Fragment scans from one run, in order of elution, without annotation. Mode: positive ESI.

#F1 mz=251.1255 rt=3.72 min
strong (>30%): 251.1274
medium (5-30%): 137.0567 164.0046 169.0869 181.0344 200.0329 203.1149 234.0952
weak (<5%): 123.0785 154.0090

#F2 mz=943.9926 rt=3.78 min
strong (>30%): 943.9883
medium (5-30%): 155.0765 205.0087 245.1581 450.0236 521.2831 551.8320 766.7335 935.6525 941.4473

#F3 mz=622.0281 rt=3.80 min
strong (>30%): 622.0302
medium (5-30%): 287.9458 393.9738 540.0007
weak (<5%): 243.9385 245.9399 246.9291 351.9566 413.9684 558.0032

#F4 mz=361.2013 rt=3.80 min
strong (>30%): 361.1997
medium (5-30%): 121.0601 123.0420 145.0990 163.1107 177.0928 223.0860 224.1187 239.1383 352.1646

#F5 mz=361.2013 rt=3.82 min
strong (>30%): 361.1975
medium (5-30%): 123.1147 127.0935 139.0771 163.1105 174.9303 231.2328 239.1292 277.0981 295.1695

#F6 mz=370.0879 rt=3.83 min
strong (>30%): 155.0252 184.0503 212.0445
medium (5-30%): 154.0222 213.0492 214.0480 223.0985 314.7809 368.1995 370.0913

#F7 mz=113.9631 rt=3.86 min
strong (>30%): 113.9639
medium (5-30%): 90.9456

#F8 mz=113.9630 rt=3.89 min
strong (>30%): 113.9629
medium (5-30%): 88.9846 90.9470 95.0681

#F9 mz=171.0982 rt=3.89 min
strong (>30%): 171.0982
medium (5-30%): 100.9919 119.0376 137.0587 148.0645 149.0693 149.9378 155.1048 157.0690 160.0561

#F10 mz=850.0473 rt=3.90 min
strong (>30%): 808.0068
medium (5-30%): 127.0859 145.0993 565.9460 596.8328 666.0811 804.5802 807.6350 809.0167 850.0420

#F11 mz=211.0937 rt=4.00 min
strong (>30%): 211.0917
medium (5-30%): 99.0063 118.9256 140.0797 159.1130 167.9877 168.0997 178.0444 181.0831 188.0772

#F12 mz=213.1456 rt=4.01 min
strong (>30%): 213.1450
medium (5-30%): 83.0219 84.9599 95.0863 97.0643 125.9874 177.1299 179.0008 181.1210 196.1425

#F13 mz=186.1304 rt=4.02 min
strong (>30%): 84.9599 163.1136
medium (5-30%): 109.1025 115.0602 127.0908 128.9870 131.9760 163.0238 165.1131 186.1319

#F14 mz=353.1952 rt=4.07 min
strong (>30%): 197.0813
medium (5-30%): 120.0794 123.1137 140.0401 198.0852 213.1109 243.0486 322.1319 351.1768 351.2109

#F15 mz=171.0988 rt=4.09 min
strong (>30%): 171.0979
medium (5-30%): 100.9982 125.0026 131.9303 132.0052 148.0504 149.0716 150.0145 153.9566 165.0062

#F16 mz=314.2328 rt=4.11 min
strong (>30%): 85.0274 299.1367 314.2369
medium (5-30%): 109.1018 122.0673 151.0704 207.0321 255.1014 271.2721 297.1312

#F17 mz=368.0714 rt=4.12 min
strong (>30%): 137.0046 169.0308 368.0729
medium (5-30%): 138.0097 155.0244 183.0214 240.0466 276.0259 277.0201 308.0533

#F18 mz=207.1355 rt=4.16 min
strong (>30%): 207.1374
medium (5-30%): 81.0679 147.0004 164.1184 184.9742 185.0848 196.1272
weak (<5%): 167.0506 185.0589 202.9963

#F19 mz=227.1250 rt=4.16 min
strong (>30%): 227.1274
medium (5-30%): 102.9684 131.0543 143.9967 163.1204 164.0629 181.9455 181.9789 182.0923 203.9952

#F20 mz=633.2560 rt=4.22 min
strong (>30%): 238.1162 270.1132 345.1418 598.2335 633.2562
medium (5-30%): 226.0876 227.0939 302.1313 346.1538 461.3344

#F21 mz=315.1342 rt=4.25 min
strong (>30%): 255.1118 297.1218 315.1352
medium (5-30%): 212.0945 227.1166 252.0978 283.1093 287.1409 298.1241 299.1416

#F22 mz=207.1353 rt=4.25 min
strong (>30%): 207.1346
medium (5-30%): 81.0224 105.0254 147.0973 150.8157 166.9533 178.1011 188.0676 190.0554 194.9217

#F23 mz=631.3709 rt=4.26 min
strong (>30%): 145.0867 401.3040 419.3157
medium (5-30%): 80.9463 211.1496 383.2895 437.3351 455.3369 541.2991 618.5396

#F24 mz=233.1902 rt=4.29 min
strong (>30%): 233.1875
medium (5-30%): 179.0735 190.9698 217.1580 218.1562
weak (<5%): 125.0303 157.9804 201.1301 214.9208 229.9976

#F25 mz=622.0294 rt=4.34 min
strong (>30%): 622.0268
medium (5-30%): 245.9344 331.9523 540.0059 558.0175
weak (<5%): 227.9254 269.9341 330.9367 475.9809 477.9962

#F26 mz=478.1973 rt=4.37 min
strong (>30%): 478.1974
medium (5-30%): 97.0938 118.0622 225.1081 285.1315 316.1466 362.1477 382.0658 390.1883 450.1954

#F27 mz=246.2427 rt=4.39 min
strong (>30%): 246.2457
medium (5-30%): 88.0743 97.8765 102.0511 157.9754 186.1342 196.9148 198.1013 228.2374 232.1450

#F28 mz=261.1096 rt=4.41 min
strong (>30%): 261.1109
medium (5-30%): 145.0640 201.0670 214.2111 217.0752 219.0292 219.0966 219.9853 225.1469 255.1075

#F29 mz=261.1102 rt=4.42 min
strong (>30%): 261.1083
medium (5-30%): 127.0355 131.0614 132.1021 144.9958 152.9302 157.0377 178.1264 190.9174 224.0008

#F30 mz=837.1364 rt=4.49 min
strong (>30%): 184.0511 212.0472 214.0691 787.1582 789.1291 789.1650 790.1516 790.2032 791.1564 837.1355

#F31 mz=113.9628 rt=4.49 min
strong (>30%): 113.9632
medium (5-30%): 90.9416

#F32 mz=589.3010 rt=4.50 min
strong (>30%): 333.1772 346.1889 464.2216 465.2291 589.3057
medium (5-30%): 299.1390 348.2078 406.2155 421.2355 586.2704

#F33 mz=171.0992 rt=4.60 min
strong (>30%): 171.0995
medium (5-30%): 111.0802 125.0463 131.9275 131.9678 132.0333 132.9562 149.0724 149.9393 156.9682

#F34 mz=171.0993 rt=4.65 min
strong (>30%): 171.0973
medium (5-30%): 109.1016 111.0790 125.0927 129.0406 129.0633 131.9936 146.9986 150.0009 168.9593

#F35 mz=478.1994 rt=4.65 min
strong (>30%): 478.1964
medium (5-30%): 132.0693 186.0901 191.1064 318.1545 330.1555 372.1808 386.1942 405.1762 476.3256

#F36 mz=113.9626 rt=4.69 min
strong (>30%): 113.9635
medium (5-30%): 85.0627 90.9504 97.0630 99.0074

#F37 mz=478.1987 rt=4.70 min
strong (>30%): 373.1487 478.1969
medium (5-30%): 152.0695 298.1029 299.1411 335.1776 360.1385 361.1921 362.1059 450.2003

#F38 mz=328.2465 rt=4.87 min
strong (>30%): 328.2508
medium (5-30%): 77.0055 83.0854 125.0190 184.1322 185.1534 233.1631 269.1801 270.1809 318.1458

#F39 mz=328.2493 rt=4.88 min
strong (>30%): 328.2455
medium (5-30%): 81.0643 85.0310 161.1264 233.0728 236.1116 269.1758 270.1837 275.1967 326.2701

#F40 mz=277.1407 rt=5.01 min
strong (>30%): 277.1439
medium (5-30%): 89.0532 154.9980 166.1333 176.8591 224.9420 250.9854 253.0596 260.1754 275.0764

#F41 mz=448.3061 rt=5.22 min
strong (>30%): 145.0994 309.2496 448.3077
medium (5-30%): 146.1076 185.1288 201.1650 227.1869 320.2467 355.2529 373.2729

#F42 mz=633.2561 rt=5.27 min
strong (>30%): 633.2579
medium (5-30%): 84.0407 120.0790 230.1142 241.0952 299.1426 415.0351 415.1794 628.3531 631.2456

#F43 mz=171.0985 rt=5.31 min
strong (>30%): 171.0971
medium (5-30%): 100.0460 113.0967 125.1321 132.0410 135.1202 139.9735 158.0818 167.0512 168.0272

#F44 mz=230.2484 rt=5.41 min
strong (>30%): 230.2492
medium (5-30%): 111.0781 125.9851 127.0407 139.0404 149.0067 169.1197 193.1226 212.2353 223.0468

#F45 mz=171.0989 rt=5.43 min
strong (>30%): 171.0990
medium (5-30%): 82.0724 84.9593 110.0716 131.9252 132.0414 133.9281 134.9429 153.1171

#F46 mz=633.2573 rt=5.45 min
strong (>30%): 299.1397 633.2576
medium (5-30%): 205.0950 211.0876 225.1041 238.1038 271.1411 283.1120 300.1423 327.1337

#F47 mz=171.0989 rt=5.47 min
strong (>30%): 146.9921 171.1012
medium (5-30%): 90.9019 102.0120 102.0924 130.0624 137.0940 157.0701 160.9959 166.0017

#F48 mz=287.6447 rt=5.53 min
strong (>30%): 104.1071 107.0839 128.9841 184.0732 204.9261 217.0670 240.0975 242.2582 249.1001 250.0704

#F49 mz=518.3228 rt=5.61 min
strong (>30%): 184.0739 518.3189
medium (5-30%): 104.1050 133.0997 163.0090 199.0263 270.0995 405.4880 499.0117 507.5071

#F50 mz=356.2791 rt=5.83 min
strong (>30%): 85.0272 356.2819
medium (5-30%): 135.1137 194.8588 244.1223 253.1829 281.1064 298.2071 333.0636 334.9239

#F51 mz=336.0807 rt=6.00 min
strong (>30%): 125.0140 141.0089 198.0694 226.0629 336.0849
medium (5-30%): 152.0262 154.0415 169.0425 197.0329 228.0596

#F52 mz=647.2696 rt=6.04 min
strong (>30%): 299.1381 647.2695
medium (5-30%): 160.0751 205.0951 241.1063 242.1058 255.1123 300.1364 327.1321 383.1548

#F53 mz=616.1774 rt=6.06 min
strong (>30%): 498.1473 557.1591 616.1781
medium (5-30%): 287.9534 499.1437 503.5054 540.0054 558.1695 614.1708 614.2254

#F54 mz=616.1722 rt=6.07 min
strong (>30%): 497.1357 498.1472 557.1629 616.1794
medium (5-30%): 254.9209 281.2666 298.2708 311.9495 426.1670 496.2036

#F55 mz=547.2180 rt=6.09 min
strong (>30%): 257.0907 280.2568 526.5073 529.2062 530.1951 547.2131
medium (5-30%): 148.0789 184.0740 240.0947 512.1953

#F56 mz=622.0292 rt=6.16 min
strong (>30%): 622.0294
medium (5-30%): 255.2092 256.2143 273.2196 447.3022 449.2507
weak (<5%): 393.9782 429.2973 450.2679 477.9873

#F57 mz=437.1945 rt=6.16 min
strong (>30%): 437.1913
medium (5-30%): 101.0634 165.0915 169.0409 183.0205 199.0324 252.1849 264.8283 297.1388 435.2878

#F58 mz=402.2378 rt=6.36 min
strong (>30%): 120.9643 264.2624 304.2624 305.2628
medium (5-30%): 155.9799 265.2725 285.1351 326.1346 384.2408 385.2274

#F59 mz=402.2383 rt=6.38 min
strong (>30%): 120.9640 304.2612 402.2406
medium (5-30%): 218.0898 264.2649 287.2527 305.2618 327.1576 381.1224 384.2247

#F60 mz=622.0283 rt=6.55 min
strong (>30%): 622.0303
medium (5-30%): 289.9438 431.2385 540.0086
weak (<5%): 269.9339 274.9300 349.9627 353.9637 393.9648 562.6114

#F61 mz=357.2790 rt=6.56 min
strong (>30%): 133.0997 175.1512 357.2819
medium (5-30%): 176.1549 215.1777 223.1503 237.1808 247.1699 338.2643 340.2366

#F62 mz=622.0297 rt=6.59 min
strong (>30%): 622.0292
medium (5-30%): 212.9160 223.9372 252.9264 393.9712 540.0053
weak (<5%): 125.9887 289.9389 349.9645 475.9941

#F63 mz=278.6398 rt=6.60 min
strong (>30%): 109.0996 112.9892 130.9989 167.0408 174.0596 180.9564 184.0711 189.0433 269.1134 272.1157

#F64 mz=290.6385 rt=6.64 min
strong (>30%): 81.0708 184.0731 240.0985
medium (5-30%): 112.9885 125.0017 157.1019 162.9426 167.0400 223.0558 228.9743

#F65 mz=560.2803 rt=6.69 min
strong (>30%): 177.9963 485.2468 560.2849
medium (5-30%): 122.0251 153.9991 195.0205 223.0217 298.0540 332.2609 486.2437

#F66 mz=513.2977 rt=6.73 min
strong (>30%): 104.1061 184.0733 457.2343 513.2950
medium (5-30%): 86.0974 146.9808 162.9456 311.2515 458.2376 511.3233

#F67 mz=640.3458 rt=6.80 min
strong (>30%): 188.0926 337.2738 556.3027 640.3502
medium (5-30%): 140.0695 206.1017 283.0175 361.2802 557.3055 622.3415

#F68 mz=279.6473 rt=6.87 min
strong (>30%): 124.9999 184.0719 240.1008
medium (5-30%): 86.0949 104.1056 118.9204 162.9484 166.0641 180.9566 181.0265

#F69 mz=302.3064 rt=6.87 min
strong (>30%): 284.2970 302.3068
medium (5-30%): 184.0697 226.2490 266.2838 267.2875 270.1465 282.2829 285.3028 289.1543

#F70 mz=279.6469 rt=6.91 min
strong (>30%): 86.0957 124.9987 184.0719 240.1006
medium (5-30%): 110.9733 118.9172 136.9299 162.9456 181.0251 241.1036

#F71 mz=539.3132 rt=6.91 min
strong (>30%): 184.0733
medium (5-30%): 86.0953 124.9996 146.9818 308.2608 337.2731
weak (<5%): 104.1053 483.2426 536.2817 539.3172

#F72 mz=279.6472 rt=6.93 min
strong (>30%): 83.0839 136.9286 240.0975
medium (5-30%): 86.0942 109.1017 118.9194 166.0598 180.9648 181.0255 204.1314

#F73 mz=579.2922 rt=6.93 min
strong (>30%): 155.0109 184.0747 263.2315 317.0581 337.2726
medium (5-30%): 81.0688 104.1055 111.1154 207.1674 338.2809

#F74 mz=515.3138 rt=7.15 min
strong (>30%): 146.9815 184.0733 313.2742 459.2480 515.3141
medium (5-30%): 86.0955 104.1067 240.0987 314.2761 460.2527

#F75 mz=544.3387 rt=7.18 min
strong (>30%): 104.1064 184.0730 542.3209 544.3425
medium (5-30%): 185.0757 483.2506 484.2527
weak (<5%): 124.9958 146.9803 496.3523

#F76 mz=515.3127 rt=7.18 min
strong (>30%): 104.1059 184.0724
medium (5-30%): 86.0969 124.9993 146.9799 313.2727 459.2489 468.3599 512.3511
weak (<5%): 502.3245

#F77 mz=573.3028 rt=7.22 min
strong (>30%): 184.0728 313.2738
medium (5-30%): 85.0993 155.0111 239.2339 314.2783 387.2971 555.3001 556.2983 570.3394

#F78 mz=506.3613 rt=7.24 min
strong (>30%): 104.1060 184.0723 506.3630
medium (5-30%): 125.0003 181.0244 240.0972 279.2032 363.2144 503.3368 504.3491

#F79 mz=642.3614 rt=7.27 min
strong (>30%): 122.0593 140.0690 188.0919 339.2888 558.3207
medium (5-30%): 104.1055 540.3111 541.3065 624.3519 642.3710

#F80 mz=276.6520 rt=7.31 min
strong (>30%): 104.1056 136.9320 162.9481 171.0527 184.0694 222.0267 255.0002 272.9130
medium (5-30%): 123.0779 131.0003

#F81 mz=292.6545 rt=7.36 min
strong (>30%): 86.0953 104.1066 112.9909 136.9314 162.9473 184.0719
medium (5-30%): 93.0706 154.9414 192.9574 240.1010

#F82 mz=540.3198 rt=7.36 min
strong (>30%): 104.1056 184.0729 540.3217
medium (5-30%): 86.0967 124.9984 166.0618 518.3276 528.3483
weak (<5%): 228.9742 345.2129

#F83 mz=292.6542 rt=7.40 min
strong (>30%): 112.9885 118.9205 124.9987 130.0264 159.0317 162.9476 184.0743 192.9611 210.9664 240.1015

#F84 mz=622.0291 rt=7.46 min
strong (>30%): 622.0305
medium (5-30%): 122.0593 188.0856 283.0226 331.9590 339.2917 475.9901 542.3193
weak (<5%): 541.0144 590.3461

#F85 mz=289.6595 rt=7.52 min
strong (>30%): 104.1057 124.9998 184.0744 240.0970 256.0050
medium (5-30%): 162.9478 181.0499 233.9363 258.0117 281.1276

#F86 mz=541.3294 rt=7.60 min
strong (>30%): 104.1066 485.2644 538.3425 541.3318
medium (5-30%): 86.0954 146.9840 184.0724 339.2873 486.2701 539.3461

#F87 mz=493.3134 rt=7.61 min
strong (>30%): 184.0726 493.3136
medium (5-30%): 104.1059
weak (<5%): 86.0964 139.0692 164.0878 313.2735 334.7281 473.2071 478.3392

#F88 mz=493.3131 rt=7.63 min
strong (>30%): 184.0730 493.3139
medium (5-30%): 104.1062 124.9985 185.0755 258.1047 313.2746 478.3324
weak (<5%): 166.0610 174.0484

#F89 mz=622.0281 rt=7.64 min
strong (>30%): 622.0282
medium (5-30%): 185.0774 309.9524 393.9710 413.9743 540.0024 603.4348 620.4339
weak (<5%): 331.9529 351.1721

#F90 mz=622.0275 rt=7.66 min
strong (>30%): 622.0309
medium (5-30%): 269.9379 290.9226 331.9524 393.9721 540.0132
weak (<5%): 208.9719 228.9092 233.1894 246.9180

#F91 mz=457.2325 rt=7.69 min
strong (>30%): 287.2392 293.2501 337.2382 361.2755 437.3238 457.2345
medium (5-30%): 151.1095 245.2227 269.2319 279.2300

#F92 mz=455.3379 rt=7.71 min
strong (>30%): 119.0867 155.0103 173.0196 180.9580 287.2388 337.2746 361.2664 419.3217 437.3148 455.3394

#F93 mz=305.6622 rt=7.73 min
strong (>30%): 112.9913 135.1213 158.0394 158.1049 175.0690 184.0711 198.9703 240.0512 244.0264 303.2413

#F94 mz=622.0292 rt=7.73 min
strong (>30%): 622.0339
medium (5-30%): 267.9435 290.9295 329.9560 331.9563 393.9685 540.0049
weak (<5%): 168.0638 287.9512 477.9888

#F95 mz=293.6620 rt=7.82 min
strong (>30%): 86.0951 93.0723 104.1055 154.9376 184.0730 277.2151
medium (5-30%): 198.9695 221.0355 236.9843 282.1700

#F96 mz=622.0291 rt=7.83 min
strong (>30%): 622.0256
medium (5-30%): 104.1090 248.9103 290.9318 301.1437 309.0031 311.9492 477.9865 540.0059 548.3660

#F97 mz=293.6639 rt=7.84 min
strong (>30%): 83.0846 99.0850 104.1078 107.0868 175.1579 179.1426 184.0715 240.1595 256.7930 257.9749

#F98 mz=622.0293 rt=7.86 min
strong (>30%): 622.0337
medium (5-30%): 229.9198 290.9224 301.1396 351.9611 371.9705 540.0093 558.0113
weak (<5%): 347.2271 380.7775

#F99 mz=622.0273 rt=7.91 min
strong (>30%): 622.0297
medium (5-30%): 184.0740 245.9380 283.0206 329.9523 349.2359 475.9964 478.0007 540.0114 620.4131

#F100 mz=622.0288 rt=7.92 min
strong (>30%): 622.0317
medium (5-30%): 227.9283 243.9386 246.9235 248.9194 283.0140 331.9483 540.0055
weak (<5%): 341.3084 477.9874

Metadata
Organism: Homo sapiens
Instrument: maXis 4G
Preparation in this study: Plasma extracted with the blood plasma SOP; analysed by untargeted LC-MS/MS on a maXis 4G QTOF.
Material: blood plasma
Clinical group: liver cirrhosis
Study: Nobel twin study blood plasma
